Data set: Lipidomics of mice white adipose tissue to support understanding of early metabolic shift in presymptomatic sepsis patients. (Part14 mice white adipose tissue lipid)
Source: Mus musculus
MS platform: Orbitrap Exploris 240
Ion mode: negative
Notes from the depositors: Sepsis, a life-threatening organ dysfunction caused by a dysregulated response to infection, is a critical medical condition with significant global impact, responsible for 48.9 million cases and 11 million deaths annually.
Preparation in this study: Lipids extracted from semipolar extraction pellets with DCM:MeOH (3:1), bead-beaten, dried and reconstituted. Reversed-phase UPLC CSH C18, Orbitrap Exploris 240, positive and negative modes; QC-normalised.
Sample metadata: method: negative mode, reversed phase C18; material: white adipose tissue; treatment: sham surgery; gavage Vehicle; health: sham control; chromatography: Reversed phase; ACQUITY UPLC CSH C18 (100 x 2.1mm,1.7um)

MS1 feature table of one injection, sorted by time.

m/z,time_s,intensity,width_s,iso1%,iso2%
918.546,363,2.0e5,5,-,-
570.210,363,1.7e5,4,-,-
580.239,363,1.6e5,3,-,-
856.040,364,8.3e5,4,52,43
854.042,364,6.9e5,3,68,-
786.506,364,5.3e5,6,59,-
828.562,364,3.7e5,6,54,-
817.151,364,2.0e5,5,62,-
888.152,364,1.6e5,3,-,-
845.146,364,1.1e6,4,65,53
746.169,364,9.8e5,5,70,59
719.149,364,9.2e5,5,-,-
720.149,364,7.8e5,4,-,-
721.147,364,7.0e5,5,63,30
773.204,364,1.9e5,6,-,-
842.517,365,2.8e5,7,-,-
892.532,365,2.5e5,7,-,-
714.147,365,1.6e5,3,-,-
708.519,365,4.0e5,7,33,-
732.518,365,3.8e5,8,41,-
730.263,365,2.3e5,5,-,-
713.146,365,2.1e5,5,-,-
904.485,365,1.7e5,3,-,-
594.122,366,1.0e6,6,53,-
972.098,366,6.8e5,11,-,-
684.173,366,4.0e5,4,70,-
832.549,366,2.2e5,2,-,-
737.495,367,4.1e5,7,-,-
952.174,367,8.7e5,10,-,-
1026.114,367,6.5e5,10,70,66
1017.085,367,4.4e5,10,-,-
933.132,367,3.1e5,8,-,-
656.465,367,2.0e5,12,-,-
945.202,368,1.2e6,8,93,-
1019.083,368,3.9e5,12,87,-
965.109,368,3.6e5,12,-,-
997.161,368,3.3e5,8,88,105
831.546,368,2.5e5,6,-,-
786.527,369,6.8e5,5,46,-
989.209,369,5.6e5,5,80,70
902.216,369,4.2e5,7,-,-
897.152,369,4.0e5,17,-,-
201.071,369,3.5e5,16,-,-
995.049,369,3.4e5,14,-,-
859.532,369,2.9e5,5,-,-
912.195,369,2.7e5,4,-,-
243.053,369,2.4e5,5,-,-
1046.119,369,2.4e5,5,-,-
911.193,369,1.9e5,7,-,-
736.492,369,7.9e5,7,-,-
923.105,369,7.3e5,6,40,-
804.106,369,6.0e5,5,59,-
932.134,369,5.5e5,7,-,-
931.134,369,5.2e5,8,-,-
921.104,369,4.3e5,8,67,-
1044.120,369,4.0e5,5,-,-
973.098,369,3.9e5,8,-,-
226.024,369,3.0e5,5,-,-
956.127,369,2.9e5,4,-,-
227.495,369,2.8e5,7,-,-
707.484,369,2.4e5,13,-,-
219.307,369,2.3e5,5,-,-
940.160,370,9.6e5,7,75,50
803.105,370,5.0e5,8,-,-
203.074,370,4.2e5,16,-,-
953.175,370,3.2e5,9,-,-
913.191,370,2.8e5,5,-,-
655.158,370,2.4e5,7,-,-
876.574,371,2.8e5,9,-,-
1036.087,371,2.0e5,10,-,-
939.161,371,9.1e5,7,-,-
1016.085,371,6.4e5,10,-,-
994.048,371,5.4e5,13,-,-
981.131,371,4.4e5,10,-,-
921.179,371,2.7e5,9,-,-
975.140,371,2.6e5,9,-,-
962.071,372,9.5e5,20,-,-
964.110,372,4.3e5,12,-,-
992.048,372,4.1e5,12,78,-
848.438,372,3.5e5,5,-,-
979.080,372,2.4e5,8,-,-
992.193,372,2.1e5,3,-,-
1018.084,373,6.1e5,11,-,-
786.468,373,5.3e5,8,56,-
996.046,373,3.4e5,14,67,-
762.530,373,9.0e5,8,24,-
706.482,374,5.1e5,12,-,-
863.162,374,2.7e5,10,83,105
849.442,374,2.2e5,6,-,-
614.131,375,5.1e5,7,-,-
803.197,375,2.2e5,13,-,-
771.147,376,2.6e5,8,-,-
773.205,376,2.0e5,3,-,-
742.155,377,2.5e5,7,-,-
417.071,377,2.3e5,5,-,-
227.492,377,2.0e5,17,-,-
229.921,377,1.9e5,6,-,-
639.127,377,6.0e5,7,55,40
843.149,377,3.3e5,5,48,-
870.047,377,2.1e5,7,-,-
834.117,377,2.0e5,5,-,-
755.174,378,7.6e5,6,63,59
1367.351,378,6.3e5,5,135,-
816.070,378,4.3e5,5,-,-
768.188,378,3.3e5,6,52,-
615.130,378,2.8e5,7,-,-
774.067,378,2.7e5,5,74,-
689.168,378,2.5e5,6,-,-
827.098,378,2.5e5,5,-,-
868.047,378,2.5e5,7,-,-
695.484,378,2.2e5,18,-,-
389.076,378,1.9e5,8,-,-
871.533,379,9.5e5,6,45,-
812.544,379,8.9e5,7,-,-
878.077,379,3.3e5,4,-,-
868.532,379,2.7e5,9,-,-
944.020,379,2.1e5,5,-,-
773.143,379,1.7e5,4,-,-
843.539,379,5.4e5,5,44,-
942.020,379,1.6e5,4,-,-
896.154,380,6.7e5,8,-,-
854.135,380,2.8e5,5,87,-
853.135,380,2.7e5,7,-,-
894.547,380,1.7e5,4,-,-
1028.050,380,1.7e5,6,-,-
894.156,380,1.3e6,7,-,-
1007.148,380,3.4e5,6,77,79
834.565,380,3.4e5,8,-,-
813.548,380,3.1e5,8,45,-
805.104,380,3.0e5,6,50,-
524.468,381,8.5e5,6,35,-
952.051,381,5.7e5,5,83,88
963.079,381,5.4e5,7,72,49
933.130,381,3.6e5,6,90,-
931.145,381,3.5e5,6,-,-
804.104,381,3.3e5,6,-,-
1030.048,381,2.2e5,5,-,-
685.309,381,1.9e5,5,-,-
1040.078,381,1.7e5,4,-,-
651.330,382,2.8e5,5,42,-
882.154,382,1.8e5,6,52,-
341.048,382,1.7e5,14,-,-
560.445,382,1.0e6,6,35,38
587.464,382,5.7e5,6,37,-
638.461,382,4.5e5,7,38,-
659.362,382,3.7e5,6,-,-
712.492,382,3.2e5,8,38,-
669.391,382,2.1e5,5,-,-
256.955,383,4.5e5,13,-,-
649.333,383,4.0e5,5,-,-
493.242,383,2.6e5,16,-,-
877.129,383,2.2e5,10,74,69
967.171,383,1.8e5,8,90,81
713.146,383,1.6e5,7,72,48
310.931,383,1.6e5,8,-,-
618.450,384,1.2e6,8,42,10
261.892,384,2.3e5,14,-,-
219.845,384,8.2e5,10,-,-
221.842,384,5.4e5,11,-,-
225.897,384,3.0e5,14,-,-
299.002,384,2.3e5,15,-,-
231.918,384,1.8e5,12,-,-
229.920,385,2.6e5,9,-,-
255.822,385,2.0e5,9,-,-
207.837,386,4.7e5,23,-,-
215.868,386,4.3e5,12,-,-
221.025,386,3.9e5,12,-,-
546.189,386,3.6e5,6,32,88
217.866,386,3.0e5,8,-,-
229.874,386,2.4e5,17,-,-
205.840,386,4.7e5,19,-,-
502.137,386,2.3e5,7,-,-
257.819,386,1.9e5,14,-,-
694.481,387,3.9e5,20,-,-
271.921,387,1.6e5,8,-,-
784.549,388,4.8e5,6,-,-
932.150,388,2.6e5,4,-,-
209.834,388,1.7e5,10,-,-
744.497,389,9.9e5,9,51,-
863.163,389,8.3e5,8,-,-
832.089,390,1.1e6,6,-,-
864.163,390,7.5e5,8,82,44
845.146,390,2.7e5,3,-,-
816.071,390,7.0e5,4,45,-
762.506,390,6.3e5,6,57,-
736.491,390,3.1e5,4,-,-
843.147,391,6.6e5,5,-,-
754.177,391,5.2e5,4,-,-
734.534,391,4.0e5,21,-,-
868.047,391,4.0e5,4,84,109
834.119,391,3.6e5,3,-,-
773.068,391,1.2e6,5,61,83
720.497,391,4.8e5,5,-,-
1422.262,391,3.0e5,3,-,-
661.109,392,8.3e5,6,-,-
878.076,392,7.9e5,5,76,48
783.099,392,5.8e5,5,-,-
201.071,392,5.5e5,6,-,-
663.107,392,3.5e5,4,-,-
594.173,393,1.1e6,7,-,-
